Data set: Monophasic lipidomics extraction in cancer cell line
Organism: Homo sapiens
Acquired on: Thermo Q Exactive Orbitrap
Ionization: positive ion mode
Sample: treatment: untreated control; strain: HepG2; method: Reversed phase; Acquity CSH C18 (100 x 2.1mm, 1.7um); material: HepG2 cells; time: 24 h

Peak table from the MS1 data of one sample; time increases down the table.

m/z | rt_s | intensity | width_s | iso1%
621.5457 | 631 | 1.4e6 | 6 | 46
679.5989 | 631 | 3.5e5 | 5 | -
986.7117 | 631 | 3.1e5 | 5 | 65
734.6048 | 631 | 2.6e5 | 7 | 63
526.4322 | 631 | 2.4e5 | 132 | 34
341.3052 | 631 | 2.1e5 | 8 | -
868.6794 | 632 | 2.2e6 | 9 | 55
782.6504 | 632 | 8.6e5 | 5 | 62
652.5876 | 632 | 6.2e5 | 7 | -
820.5819 | 632 | 5.7e5 | 5 | 52
714.6044 | 632 | 5.1e5 | 5 | -
608.5992 | 632 | 4.9e5 | 4 | 47
768.5910 | 632 | 4.1e5 | 5 | 52
942.6019 | 632 | 2.3e5 | 4 | 64
659.5011 | 633 | 3.0e6 | 6 | 39
763.4869 | 633 | 2.3e6 | 6 | 43
582.5830 | 633 | 1.1e6 | 5 | 41
883.4454 | 633 | 8.4e5 | 6 | 38
1002.7465 | 633 | 6.4e5 | 5 | 69
975.4061 | 633 | 3.7e5 | 6 | 54
771.6381 | 633 | 3.3e5 | 4 | 51
855.4467 | 633 | 2.9e5 | 6 | 53
366.2643 | 634 | 3.0e6 | 129 | -
552.5725 | 634 | 1.4e6 | 5 | 40
666.6055 | 634 | 1.0e6 | 7 | 51
680.6204 | 634 | 9.5e5 | 6 | 49
1024.7281 | 634 | 4.6e5 | 4 | 59
953.4239 | 634 | 3.4e5 | 6 | 46
694.6353 | 634 | 3.2e5 | 7 | 48
981.4234 | 634 | 2.9e5 | 6 | 43
1095.3654 | 634 | 2.4e5 | 6 | 47
708.6511 | 634 | 1.4e6 | 6 | 48
639.6764 | 634 | 4.9e5 | 4 | 44
1101.3820 | 634 | 2.6e5 | 5 | 50
722.6668 | 635 | 5.2e5 | 6 | 47
380.2800 | 635 | 9.8e5 | 127 | 24
492.4057 | 635 | 7.0e5 | 87 | -
798.6821 | 635 | 2.6e5 | 5 | 50
367.2678 | 636 | 6.8e5 | 129 | -
303.2257 | 636 | 2.3e5 | 79 | -
812.7232 | 636 | 2.2e5 | 7 | -
976.7302 | 636 | 2.2e6 | 5 | 60
998.7119 | 636 | 1.6e6 | 5 | 60
652.6249 | 636 | 5.1e5 | 4 | 42
1118.6714 | 636 | 3.7e5 | 5 | 61
831.6669 | 636 | 3.1e5 | 6 | -
986.7512 | 636 | 3.0e5 | 5 | 75
772.6688 | 636 | 2.7e5 | 4 | -
1008.7337 | 636 | 2.3e5 | 5 | 55
958.7197 | 636 | 2.2e5 | 4 | 64
634.6145 | 637 | 5.9e5 | 6 | 43
874.6700 | 637 | 3.2e5 | 5 | 67
493.4091 | 637 | 2.3e5 | 87 | -
806.6075 | 637 | 2.2e5 | 5 | 58
774.6020 | 638 | 2.9e6 | 7 | 48
849.6843 | 638 | 8.8e5 | 5 | 52
796.5841 | 638 | 7.8e5 | 6 | 46
947.6602 | 638 | 5.0e5 | 5 | 56
748.5864 | 638 | 4.5e5 | 6 | 47
916.5425 | 638 | 2.5e5 | 6 | 46
804.6497 | 638 | 2.3e5 | 6 | 63
969.6420 | 638 | 2.2e5 | 5 | -
721.7189 | 639 | 2.3e6 | 5 | 56
642.5802 | 639 | 1.6e6 | 5 | 44
974.7513 | 639 | 1.2e6 | 5 | 61
996.7333 | 639 | 8.5e5 | 4 | 58
579.5923 | 639 | 6.2e5 | 4 | 22
982.7171 | 639 | 3.0e5 | 5 | 53
679.7083 | 639 | 2.6e5 | 5 | 50
693.6875 | 639 | 2.6e5 | 4 | 60
626.6088 | 639 | 2.1e5 | 5 | -
800.6179 | 640 | 1.4e6 | 7 | -
824.6530 | 640 | 1.0e6 | 5 | 56
665.6924 | 640 | 8.0e5 | 5 | 47
664.6343 | 640 | 6.7e5 | 3 | 39
960.7351 | 640 | 5.3e5 | 6 | 62
628.5521 | 640 | 4.2e5 | 9 | -
822.5966 | 640 | 3.3e5 | 6 | 50
802.6259 | 640 | 2.3e5 | 6 | -
678.6512 | 640 | 2.2e5 | 5 | -
695.7030 | 641 | 4.0e6 | 5 | 48
616.5645 | 641 | 2.6e6 | 5 | 39
837.6816 | 641 | 2.3e6 | 5 | 53
948.7352 | 641 | 2.3e6 | 5 | 59
792.6702 | 641 | 2.2e6 | 5 | 53
638.6185 | 641 | 1.3e6 | 4 | 41
970.7168 | 641 | 1.3e6 | 5 | 55
698.2554 | 641 | 8.0e5 | 4 | 57
957.6412 | 641 | 6.1e5 | 5 | 47
667.6716 | 641 | 5.4e5 | 4 | 44
707.6414 | 641 | 5.0e5 | 5 | -
1188.1587 | 641 | 4.9e5 | 4 | 84
782.6071 | 641 | 2.8e5 | 5 | 53
698.6301 | 641 | 2.6e5 | 11 | 55
711.6974 | 641 | 2.5e5 | 6 | 57
653.6601 | 641 | 2.5e5 | 5 | 52
1090.6760 | 641 | 2.4e5 | 6 | 67
911.8032 | 641 | 2.3e5 | 5 | 65
650.6086 | 641 | 2.2e5 | 4 | 44
1008.7568 | 641 | 2.1e5 | 4 | -
664.5884 | 641 | 2.2e6 | 9 | -
850.6322 | 641 | 1.5e6 | 5 | 55
935.6595 | 641 | 1.1e6 | 5 | 54
897.7870 | 641 | 5.8e5 | 5 | 54
652.6364 | 641 | 5.7e5 | 3 | -
952.6231 | 641 | 5.2e5 | 5 | 55
1055.6188 | 641 | 4.2e5 | 5 | 51
1175.5780 | 641 | 4.1e5 | 5 | 54
848.6364 | 641 | 3.9e5 | 5 | 53
1153.5958 | 641 | 3.9e5 | 6 | 54
629.5530 | 641 | 3.2e5 | 11 | 46
872.6101 | 641 | 3.1e5 | 5 | 51
823.6652 | 641 | 3.0e5 | 6 | -
725.7124 | 641 | 2.9e5 | 5 | 43
670.5465 | 641 | 2.6e5 | 11 | -
600.5567 | 642 | 6.2e5 | 7 | 37
565.5202 | 642 | 2.7e5 | 8 | 42
605.5126 | 643 | 3.8e5 | 8 | 39
650.5731 | 643 | 2.4e5 | 5 | 41
926.6076 | 643 | 7.6e5 | 5 | 53
871.7716 | 643 | 7.2e5 | 5 | 56
909.6437 | 643 | 5.8e5 | 6 | 55
840.6902 | 643 | 3.5e5 | 5 | 42
885.7872 | 643 | 3.3e5 | 4 | 59
704.6669 | 643 | 3.1e5 | 4 | -
766.6559 | 644 | 4.0e6 | 5 | 49
824.6170 | 644 | 2.8e6 | 4 | 57
690.6513 | 644 | 7.4e5 | 5 | 45
669.5436 | 644 | 5.8e5 | 12 | -
822.6254 | 644 | 4.8e5 | 5 | 54
591.5356 | 644 | 3.7e5 | 5 | 39
1046.5672 | 644 | 3.0e5 | 4 | 49
605.6062 | 644 | 3.0e5 | 5 | -
719.7031 | 644 | 2.8e5 | 5 | 55
759.6736 | 644 | 2.3e5 | 4 | 62
862.6714 | 644 | 2.3e5 | 4 | 63
747.7350 | 645 | 2.9e6 | 5 | 52
668.5959 | 645 | 2.0e6 | 5 | 51
876.6851 | 645 | 7.9e5 | 5 | 54
846.5957 | 645 | 6.7e5 | 4 | 49
986.7515 | 645 | 3.4e5 | 4 | 63
931.6261 | 645 | 2.8e5 | 5 | 53
652.6246 | 645 | 2.6e5 | 5 | -
966.5585 | 645 | 2.6e5 | 4 | 46
329.0056 | 645 | 2.2e5 | 85 | -
763.7300 | 645 | 2.1e5 | 5 | 47
830.6636 | 645 | 6.8e5 | 10 | 55
849.6833 | 646 | 6.3e5 | 6 | -
642.5807 | 646 | 1.3e6 | 5 | 44
947.6610 | 646 | 4.0e5 | 4 | -
602.5882 | 647 | 4.9e6 | 5 | 44
707.7037 | 647 | 4.2e6 | 5 | 50
846.6738 | 647 | 2.1e6 | 5 | 54
721.7194 | 647 | 1.9e6 | 5 | 53
850.6748 | 647 | 7.9e5 | 7 | 50
664.6345 | 647 | 3.1e5 | 6 | 44
774.6391 | 647 | 2.1e5 | 5 | 63
960.7359 | 648 | 4.4e6 | 5 | 59
894.6946 | 648 | 3.0e5 | 15 | 60
982.7175 | 648 | 2.5e6 | 5 | 62
826.6689 | 648 | 2.0e6 | 6 | -
1102.6768 | 648 | 5.6e5 | 5 | 66
1152.8002 | 648 | 4.1e5 | 5 | 61
942.7236 | 648 | 3.3e5 | 4 | 63
992.7613 | 648 | 2.7e5 | 5 | 64
822.5987 | 648 | 2.5e5 | 6 | 54
841.7189 | 648 | 2.5e5 | 5 | 61
856.6799 | 649 | 7.2e5 | 6 | 52
1035.5873 | 649 | 2.9e5 | 5 | 46
1174.7820 | 649 | 2.6e5 | 5 | 75
943.6261 | 650 | 8.0e5 | 5 | 61
1133.5645 | 650 | 2.6e5 | 5 | 48
1155.5466 | 650 | 2.4e5 | 5 | 41
833.7101 | 650 | 2.2e5 | 5 | -
823.6666 | 650 | 3.0e6 | 5 | 52
800.6554 | 650 | 1.7e6 | 6 | -
1041.6038 | 650 | 6.4e5 | 5 | 54
1161.5633 | 650 | 5.8e5 | 5 | 56
789.6245 | 650 | 2.8e5 | 12 | 30
834.7089 | 650 | 2.1e5 | 13 | -
1063.5861 | 650 | 2.1e5 | 5 | 65
921.6446 | 651 | 2.0e6 | 5 | 55
1139.5812 | 651 | 5.9e5 | 6 | 51
600.5576 | 651 | 3.5e5 | 5 | 40
605.5130 | 652 | 3.8e5 | 5 | 44
696.6514 | 652 | 2.4e5 | 16 | -
840.6921 | 652 | 6.3e5 | 5 | 45
832.6227 | 652 | 5.8e5 | 5 | 56
862.6740 | 652 | 4.8e5 | 4 | 56
670.7811 | 652 | 3.5e5 | 27 | -
430.8626 | 652 | 3.4e5 | 40 | -
626.5733 | 653 | 1.2e6 | 7 | 42
670.6357 | 653 | 2.4e5 | 5 | 49
838.6327 | 653 | 2.3e5 | 4 | -
631.5286 | 653 | 9.6e5 | 6 | 42
812.7240 | 653 | 2.5e5 | 11 | -
776.6548 | 654 | 1.1e6 | 6 | 48
335.9926 | 654 | 2.2e5 | 80 | -
690.6048 | 654 | 4.3e5 | 7 | 51
695.5607 | 654 | 2.2e5 | 6 | 48
814.6782 | 655 | 2.0e6 | 5 | 40
782.6078 | 655 | 1.9e6 | 5 | 51
836.6597 | 655 | 1.4e6 | 5 | 52
652.5892 | 655 | 9.0e5 | 6 | 47
796.6675 | 655 | 6.0e5 | 5 | 54
657.5444 | 655 | 5.2e5 | 6 | 44
804.5896 | 655 | 4.7e5 | 5 | 56
608.5995 | 656 | 7.7e5 | 5 | 45
824.7011 | 656 | 4.2e5 | 4 | 67
590.5887 | 656 | 2.7e5 | 5 | -
734.7752 | 656 | 2.3e5 | 8 | 56
764.7986 | 656 | 1.8e6 | 6 | 55
829.7178 | 656 | 1.8e6 | 5 | 51
677.6935 | 656 | 1.3e6 | 6 | 44
709.7197 | 656 | 1.2e6 | 5 | 50
778.8142 | 656 | 1.0e6 | 6 | 54
452.8447 | 656 | 7.2e5 | 39 | -
644.5967 | 656 | 6.0e5 | 5 | 47
812.6187 | 656 | 3.6e5 | 6 | 54
1016.7636 | 656 | 3.3e5 | 5 | 68
724.7387 | 656 | 3.2e5 | 5 | 23
424.3639 | 656 | 3.1e5 | 217 | -
1038.7447 | 656 | 2.8e5 | 5 | 59
720.7614 | 656 | 2.5e5 | 27 | -
790.7398 | 656 | 2.4e5 | 21 | -
664.6983 | 656 | 2.1e5 | 8 | 45
831.6953 | 657 | 5.4e5 | 5 | 57
572.8042 | 657 | 5.0e5 | 39 | -
841.7176 | 657 | 8.8e5 | 9 | 54
618.5810 | 657 | 6.7e5 | 5 | 39
697.7196 | 657 | 5.6e5 | 5 | 50
812.6968 | 658 | 1.6e6 | 4 | 52
683.7040 | 658 | 1.2e6 | 4 | 48
834.6772 | 658 | 6.0e5 | 4 | 66
680.7041 | 658 | 5.3e5 | 7 | 38
593.5998 | 658 | 3.9e5 | 6 | 40
694.7199 | 658 | 3.4e5 | 5 | 35
802.6690 | 659 | 1.7e6 | 5 | 49
798.6835 | 659 | 7.0e5 | 5 | 51
804.7063 | 659 | 4.0e5 | 5 | 30
878.7025 | 659 | 3.4e5 | 6 | 58
820.6659 | 659 | 2.8e5 | 5 | 52
990.7477 | 659 | 5.7e6 | 4 | 63
1012.7293 | 659 | 4.3e6 | 4 | 61
852.6854 | 659 | 1.0e6 | 5 | 57
1132.6885 | 659 | 1.0e6 | 4 | 68
972.7362 | 659 | 6.0e5 | 4 | 54
786.6835 | 660 | 3.7e6 | 5 | 49
666.6409 | 660 | 3.2e6 | 4 | 47
808.6651 | 660 | 1.4e6 | 5 | 54
688.6224 | 660 | 3.1e5 | 5 | 44
753.7458 | 660 | 2.8e5 | 4 | 55
281.1654 | 661 | 3.0e5 | 129 | -
414.9251 | 661 | 2.8e5 | 40 | -
910.6992 | 661 | 2.1e5 | 27 | -
648.6300 | 662 | 2.8e6 | 7 | 46
474.8266 | 662 | 7.8e5 | 39 | -
894.6959 | 662 | 5.2e5 | 5 | 59
373.9120 | 662 | 3.7e5 | 79 | -
822.6749 | 662 | 1.9e6 | 6 | 57
656.5963 | 662 | 1.7e6 | 4 | 47
832.2420 | 662 | 1.5e6 | 5 | 83
640.6250 | 662 | 1.1e6 | 5 | 45
692.7628 | 662 | 3.7e5 | 30 | -
714.7456 | 662 | 3.1e5 | 28 | -
932.6818 | 662 | 2.2e5 | 27 | -
814.6339 | 662 | 2.1e5 | 8 | -
721.7195 | 663 | 4.3e6 | 5 | 54
735.7352 | 663 | 2.7e6 | 5 | 53
496.8076 | 663 | 4.3e5 | 28 | -
392.9430 | 663 | 4.0e5 | 80 | -
354.8672 | 663 | 3.4e5 | 40 | -
812.7251 | 663 | 3.0e5 | 11 | -
678.6484 | 663 | 3.0e5 | 5 | 38
698.7801 | 663 | 2.8e5 | 27 | -
742.7439 | 663 | 2.5e5 | 18 | -
395.8940 | 663 | 2.4e5 | 40 | -
848.6900 | 663 | 2.3e5 | 6 | 44
376.8489 | 663 | 2.3e5 | 40 | -
818.7403 | 663 | 2.2e5 | 19 | -
824.6993 | 663 | 4.9e5 | 4 | 53
732.5913 | 663 | 2.7e5 | 5 | 51
765.7463 | 663 | 2.4e5 | 6 | 54
834.7070 | 663 | 2.1e5 | 11 | -
962.7519 | 663 | 3.4e5 | 5 | 63
751.7298 | 663 | 2.9e5 | 6 | 50
984.7338 | 663 | 2.5e5 | 5 | 56
664.6249 | 664 | 2.3e6 | 5 | 45
646.6143 | 664 | 1.3e6 | 5 | 45
830.7177 | 664 | 6.5e5 | 7 | -
686.6068 | 664 | 3.9e5 | 4 | 44
868.6803 | 664 | 2.8e5 | 6 | 58
590.5884 | 665 | 3.7e6 | 4 | 42
695.7037 | 665 | 2.3e6 | 4 | 47
709.7195 | 665 | 1.3e6 | 5 | 51
630.5809 | 665 | 9.1e5 | 4 | 38
772.6594 | 665 | 2.2e5 | 6 | 48
664.5892 | 666 | 2.4e6 | 4 | 45
669.5441 | 666 | 1.3e6 | 5 | 45
685.5174 | 666 | 2.0e5 | 5 | 43
808.6234 | 666 | 5.5e5 | 5 | 49
758.6074 | 666 | 3.6e5 | 6 | 57
766.6567 | 666 | 2.4e5 | 7 | 50
836.7356 | 666 | 2.4e5 | 7 | 70
820.6653 | 667 | 2.6e6 | 5 | 54
780.6718 | 667 | 8.7e5 | 5 | 54
638.6097 | 667 | 5.5e5 | 5 | 46
620.5991 | 667 | 3.6e5 | 6 | 51
831.7179 | 667 | 3.2e5 | 7 | 32
940.6247 | 667 | 2.9e5 | 4 | 60
1000.7684 | 667 | 2.6e5 | 4 | 55
838.6339 | 667 | 2.5e5 | 5 | 58
803.7020 | 667 | 4.9e6 | 5 | 53
844.6797 | 667 | 2.2e6 | 10 | 53
660.6306 | 667 | 1.1e6 | 5 | 49
747.7354 | 667 | 2.9e5 | 6 | 50
825.6826 | 667 | 2.3e5 | 4 | -
642.6194 | 668 | 3.0e5 | 5 | 48
841.7166 | 669 | 5.3e6 | 5 | 53
863.6991 | 669 | 2.3e5 | 5 | 66
1116.6925 | 670 | 9.4e5 | 4 | 60
634.6144 | 670 | 5.1e6 | 5 | 46
996.7333 | 670 | 4.1e6 | 4 | 61
616.6037 | 670 | 1.5e6 | 5 | 45
818.6649 | 670 | 7.6e5 | 5 | 50
956.7398 | 670 | 4.0e5 | 4 | 70
870.6952 | 671 | 2.4e6 | 7 | 53
721.7192 | 671 | 1.5e6 | 4 | 52
656.5962 | 671 | 4.2e5 | 5 | 51
840.6844 | 671 | 3.5e5 | 6 | -
1154.5993 | 672 | 5.4e5 | 6 | -
1169.5610 | 672 | 3.2e5 | 6 | 73
1191.5472 | 672 | 2.1e5 | 6 | 59
837.6813 | 673 | 5.9e6 | 4 | 53
935.6596 | 673 | 3.7e6 | 6 | 54
957.6412 | 673 | 1.5e6 | 5 | 59
1055.6189 | 673 | 1.1e6 | 6 | 55
1175.5776 | 673 | 9.1e5 | 6 | 56
1049.6013 | 673 | 4.4e5 | 5 | 53
896.7110 | 673 | 3.8e5 | 8 | 59
1077.6003 | 673 | 3.3e5 | 6 | 71
815.0879 | 673 | 2.0e5 | 4 | 54
1153.5958 | 673 | 9.3e5 | 6 | -
632.6346 | 673 | 5.3e5 | 8 | 48
853.6534 | 673 | 4.7e5 | 5 | 43
1147.5792 | 673 | 4.1e5 | 6 | 51
579.5354 | 674 | 2.4e6 | 5 | 40
313.2740 | 674 | 7.2e5 | 5 | 24
852.6469 | 674 | 3.8e5 | 5 | -
876.6897 | 674 | 2.0e5 | 5 | 64
614.5728 | 675 | 5.6e6 | 5 | 44
619.5281 | 675 | 5.0e6 | 4 | 40
739.4871 | 675 | 7.0e5 | 4 | 43
635.5023 | 675 | 5.4e5 | 5 | 45
876.6479 | 675 | 4.2e5 | 4 | 56
656.6201 | 675 | 2.6e5 | 4 | 44
859.4434 | 675 | 2.2e5 | 4 | 38
684.6506 | 675 | 7.1e5 | 6 | 52
661.5173 | 675 | 6.9e5 | 6 | 42
647.4596 | 675 | 3.7e5 | 7 | 54
682.6360 | 675 | 2.8e5 | 6 | 47
367.3209 | 675 | 2.6e5 | 6 | 23
645.5436 | 676 | 5.7e6 | 6 | 45
605.5513 | 676 | 2.5e6 | 6 | 44
341.3053 | 676 | 6.3e5 | 5 | 20
992.7620 | 676 | 4.9e5 | 5 | 50
1014.7440 | 676 | 3.2e5 | 5 | 52
885.4613 | 676 | 2.6e5 | 6 | 47
666.6042 | 677 | 4.5e6 | 5 | 46
671.5593 | 677 | 2.4e6 | 6 | 47
631.5672 | 677 | 1.1e6 | 5 | 45
765.5030 | 677 | 7.2e5 | 6 | 43
710.6669 | 677 | 5.4e5 | 8 | 49
339.2897 | 677 | 4.1e5 | 6 | 19
687.5332 | 677 | 3.3e5 | 5 | 36
791.5191 | 677 | 3.0e5 | 5 | 47
828.6932 | 677 | 5.0e6 | 5 | 55
850.6750 | 677 | 4.1e6 | 5 | 53
810.6828 | 677 | 1.6e6 | 5 | 56
826.6332 | 677 | 7.6e5 | 5 | 51
970.6343 | 677 | 5.0e5 | 5 | 52
866.6492 | 677 | 2.3e5 | 5 | 54
848.6142 | 677 | 2.2e5 | 4 | 52
766.7087 | 678 | 6.6e5 | 4 | 57
696.6288 | 678 | 3.1e5 | 5 | 54
780.7241 | 678 | 2.5e5 | 4 | 54
736.6836 | 678 | 2.2e5 | 5 | 51
636.6304 | 678 | 4.5e6 | 4 | 46
854.7032 | 678 | 3.6e5 | 9 | 52
723.7352 | 679 | 5.7e5 | 5 | 49
658.6120 | 679 | 3.1e5 | 4 | 39
610.6149 | 681 | 2.5e6 | 4 | 45
812.6932 | 681 | 3.1e5 | 8 | 63
720.7622 | 681 | 2.8e5 | 7 | -
697.7195 | 681 | 2.4e5 | 4 | 48
580.6040 | 682 | 1.5e6 | 4 | 43
772.2751 | 682 | 7.0e5 | 4 | 78
800.6990 | 682 | 6.5e5 | 4 | 46
822.6804 | 682 | 3.1e5 | 4 | 59
667.7079 | 682 | 5.9e5 | 4 | 48
